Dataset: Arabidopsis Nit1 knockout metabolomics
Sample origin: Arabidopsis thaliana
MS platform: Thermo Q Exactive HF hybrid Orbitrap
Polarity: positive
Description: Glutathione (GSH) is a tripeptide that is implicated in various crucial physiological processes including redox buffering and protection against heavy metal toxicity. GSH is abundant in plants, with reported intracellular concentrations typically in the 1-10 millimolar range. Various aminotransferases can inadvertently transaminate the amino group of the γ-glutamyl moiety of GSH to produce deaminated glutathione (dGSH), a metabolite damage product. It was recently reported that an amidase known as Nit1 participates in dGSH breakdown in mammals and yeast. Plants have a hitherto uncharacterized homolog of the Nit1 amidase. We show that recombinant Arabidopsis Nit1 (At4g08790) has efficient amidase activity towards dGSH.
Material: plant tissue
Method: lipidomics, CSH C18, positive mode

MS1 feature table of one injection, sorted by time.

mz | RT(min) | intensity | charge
832.584 | 5.19 | 4.9e5 | -
185.637 | 5.19 | 4.1e5 | -
602.523 | 5.19 | 3.7e5 | -
764.524 | 5.20 | 1.9e6 | -
478.390 | 5.20 | 4.3e5 | -
129.102 | 5.20 | 4.3e5 | -
165.091 | 5.20 | 3.9e5 | -
981.593 | 5.20 | 3.2e5 | -
827.565 | 5.20 | 2.2e6 | 1
801.549 | 5.20 | 6.5e5 | -
445.368 | 5.21 | 2.4e6 | 1
366.264 | 5.21 | 1.0e6 | 1
392.779 | 5.21 | 5.2e5 | -
214.074 | 5.21 | 4.7e5 | -
392.288 | 5.22 | 2.4e6 | 1
907.608 | 5.22 | 2.0e6 | -
749.535 | 5.22 | 1.8e6 | 1
986.680 | 5.22 | 1.2e6 | 1
580.494 | 5.22 | 1.1e6 | 1
644.562 | 5.22 | 1.0e6 | 1
778.596 | 5.22 | 9.9e5 | 1
643.530 | 5.22 | 9.1e5 | -
991.635 | 5.22 | 8.6e5 | 1
585.431 | 5.22 | 6.1e5 | -
191.071 | 5.22 | 5.0e5 | -
798.603 | 5.22 | 4.8e5 | -
517.486 | 5.22 | 4.1e5 | -
436.343 | 5.22 | 3.4e5 | -
934.647 | 5.22 | 3.2e5 | -
1006.664 | 5.22 | 4.5e5 | 1
432.389 | 5.24 | 7.6e5 | -
740.566 | 5.24 | 3.4e5 | -
258.098 | 5.25 | 6.5e5 | -
836.637 | 5.25 | 6.4e5 | 1
629.226 | 5.25 | 5.1e5 | -
793.568 | 5.25 | 3.3e5 | -
1008.646 | 5.26 | 7.5e5 | 1
194.121 | 5.26 | 4.0e5 | -
994.629 | 5.27 | 1.7e6 | 1
905.506 | 5.27 | 3.2e5 | -
226.877 | 5.28 | 3.1e6 | 2
227.127 | 5.28 | 2.4e6 | 2
226.884 | 5.28 | 2.0e6 | 2
227.134 | 5.28 | 1.6e6 | 2
921.505 | 5.28 | 7.1e5 | -
922.506 | 5.28 | 6.7e5 | 1
826.595 | 5.28 | 5.7e5 | 1
209.081 | 5.28 | 5.5e5 | -
747.608 | 5.28 | 4.6e5 | 1
848.508 | 5.28 | 4.0e5 | -
630.229 | 5.28 | 3.4e5 | -
953.618 | 5.28 | 3.1e6 | 1
948.662 | 5.28 | 2.3e6 | 1
771.516 | 5.28 | 1.8e6 | -
769.489 | 5.28 | 8.2e5 | -
792.562 | 5.29 | 6.3e5 | -
392.778 | 5.30 | 3.3e6 | 2
953.532 | 5.30 | 1.1e6 | 1
814.559 | 5.30 | 8.9e5 | -
800.655 | 5.30 | 6.8e5 | 1
765.618 | 5.30 | 6.2e5 | -
575.504 | 5.30 | 4.4e5 | -
704.523 | 5.31 | 1.6e6 | 1
690.509 | 5.31 | 9.3e5 | 1
888.504 | 5.31 | 7.7e5 | -
794.571 | 5.31 | 7.2e5 | 1
887.496 | 5.31 | 4.9e5 | -
580.494 | 5.31 | 3.3e6 | 1
903.566 | 5.31 | 1.2e6 | 1
601.519 | 5.31 | 1.2e6 | 1
585.451 | 5.31 | 1.1e6 | 1
812.617 | 5.31 | 1.1e6 | 1
746.578 | 5.31 | 1.0e6 | 1
185.882 | 5.31 | 7.5e5 | -
770.491 | 5.31 | 4.5e5 | -
740.522 | 5.31 | 4.2e5 | -
738.508 | 5.31 | 3.9e5 | -
601.425 | 5.31 | 3.6e5 | -
371.241 | 5.31 | 3.2e5 | -
756.554 | 5.32 | 2.2e6 | 1
887.568 | 5.32 | 1.7e6 | 1
185.631 | 5.32 | 1.6e6 | -
888.632 | 5.32 | 1.6e6 | 1
611.465 | 5.32 | 1.4e6 | 1
185.637 | 5.32 | 1.1e6 | -
583.416 | 5.32 | 8.7e5 | 1
714.507 | 5.32 | 7.4e5 | 1
281.165 | 5.32 | 7.2e5 | -
185.887 | 5.32 | 4.8e5 | -
797.520 | 5.32 | 4.7e5 | -
766.622 | 5.32 | 3.4e5 | -
218.121 | 5.32 | 3.4e5 | -
751.534 | 5.33 | 1.3e6 | 1
911.491 | 5.33 | 6.9e5 | -
436.343 | 5.33 | 5.8e5 | -
820.584 | 5.33 | 4.9e5 | 1
786.601 | 5.33 | 1.9e6 | 1
912.495 | 5.33 | 7.7e5 | 1
605.550 | 5.33 | 5.3e5 | -
325.221 | 5.33 | 4.7e5 | -
605.516 | 5.33 | 4.0e5 | -
214.080 | 5.34 | 1.4e6 | -
786.504 | 5.35 | 7.7e5 | 1
812.581 | 5.35 | 5.6e5 | 1
440.447 | 5.35 | 3.1e5 | -
445.368 | 5.36 | 8.5e5 | 1
551.426 | 5.36 | 6.2e5 | -
933.575 | 5.36 | 4.7e5 | 1
367.268 | 5.36 | 3.5e5 | -
406.794 | 5.37 | 6.1e5 | 2
301.141 | 5.37 | 3.5e6 | 1
324.217 | 5.37 | 2.0e6 | -
413.267 | 5.37 | 8.7e5 | 1
951.601 | 5.37 | 5.3e5 | 1
187.062 | 5.38 | 8.8e5 | -
484.452 | 5.38 | 4.9e5 | 1
805.611 | 5.38 | 3.1e5 | 1
214.106 | 5.39 | 3.9e5 | -
214.071 | 5.39 | 3.9e5 | -
567.421 | 5.39 | 2.8e6 | 1
815.566 | 5.39 | 2.3e6 | 1
236.168 | 5.39 | 2.0e6 | -
740.548 | 5.39 | 8.7e5 | 1
478.390 | 5.39 | 7.1e5 | -
308.208 | 5.39 | 4.8e5 | -
551.504 | 5.39 | 4.5e5 | 1
810.609 | 5.40 | 1.9e6 | 1
653.455 | 5.40 | 1.7e6 | 1
659.537 | 5.40 | 1.4e6 | -
472.437 | 5.40 | 1.1e6 | 1
228.105 | 5.40 | 5.3e5 | -
745.593 | 5.40 | 3.8e5 | -
611.556 | 5.40 | 3.6e5 | -
615.499 | 5.41 | 2.8e6 | 1
773.531 | 5.41 | 2.3e6 | 1
522.598 | 5.41 | 1.3e6 | 1
158.128 | 5.41 | 8.5e5 | -
335.258 | 5.41 | 6.2e5 | -
158.133 | 5.41 | 5.7e5 | -
538.520 | 5.41 | 4.4e5 | -
597.489 | 5.41 | 4.2e5 | -
158.379 | 5.41 | 3.9e5 | -
784.545 | 5.43 | 2.3e6 | 1
788.626 | 5.43 | 1.9e6 | 1
944.628 | 5.43 | 4.7e5 | -
144.881 | 5.43 | 3.9e5 | -
190.394 | 5.44 | 3.3e6 | -
190.399 | 5.44 | 2.1e6 | -
184.074 | 5.44 | 1.4e6 | -
760.206 | 5.44 | 7.7e5 | 2
772.077 | 5.44 | 7.3e5 | -
190.650 | 5.44 | 5.1e5 | -
815.644 | 5.44 | 4.5e5 | -
814.642 | 5.44 | 5.0e5 | -
760.963 | 5.44 | 4.8e5 | -
234.162 | 5.44 | 3.8e5 | -
311.258 | 5.45 | 3.4e6 | 1
577.520 | 5.45 | 2.9e6 | 1
214.102 | 5.45 | 1.3e6 | -
193.145 | 5.45 | 9.1e5 | -
193.150 | 5.45 | 5.9e5 | -
760.984 | 5.45 | 5.6e5 | -
801.628 | 5.45 | 5.3e5 | -
411.362 | 5.45 | 4.7e5 | -
755.568 | 5.45 | 4.7e5 | -
193.396 | 5.45 | 4.6e5 | -
337.274 | 5.46 | 2.7e6 | 1
593.515 | 5.46 | 2.4e6 | 1
304.213 | 5.46 | 7.4e5 | -
793.522 | 5.46 | 5.8e5 | -
508.546 | 5.46 | 5.2e5 | -
757.558 | 5.47 | 4.5e5 | -
214.080 | 5.48 | 1.3e6 | -
214.074 | 5.48 | 5.9e5 | -
216.095 | 5.49 | 9.1e5 | -
200.074 | 5.49 | 7.3e5 | -
212.075 | 5.49 | 4.4e5 | -
214.035 | 5.49 | 3.2e5 | -
214.099 | 5.49 | 1.0e6 | -
756.555 | 5.49 | 9.7e5 | -
808.584 | 5.50 | 3.8e6 | -
1194.819 | 5.50 | 3.2e6 | 1
233.112 | 5.50 | 6.1e5 | -
214.106 | 5.50 | 5.3e5 | -
810.592 | 5.50 | 4.4e5 | -
302.144 | 5.50 | 3.5e5 | -
367.268 | 5.50 | 3.3e5 | -
160.023 | 5.51 | 5.8e5 | -
556.531 | 5.52 | 1.7e6 | 1
919.559 | 5.52 | 3.3e5 | -
601.519 | 5.53 | 7.7e5 | 1
692.523 | 5.53 | 4.7e5 | -
552.433 | 5.54 | 3.3e6 | 1
929.505 | 5.54 | 3.3e6 | 1
885.554 | 5.54 | 2.1e6 | 1
594.510 | 5.54 | 1.8e6 | 1
619.530 | 5.54 | 1.3e6 | 1
840.657 | 5.54 | 1.1e6 | 1
906.516 | 5.54 | 1.0e6 | -
658.541 | 5.54 | 8.8e5 | 1
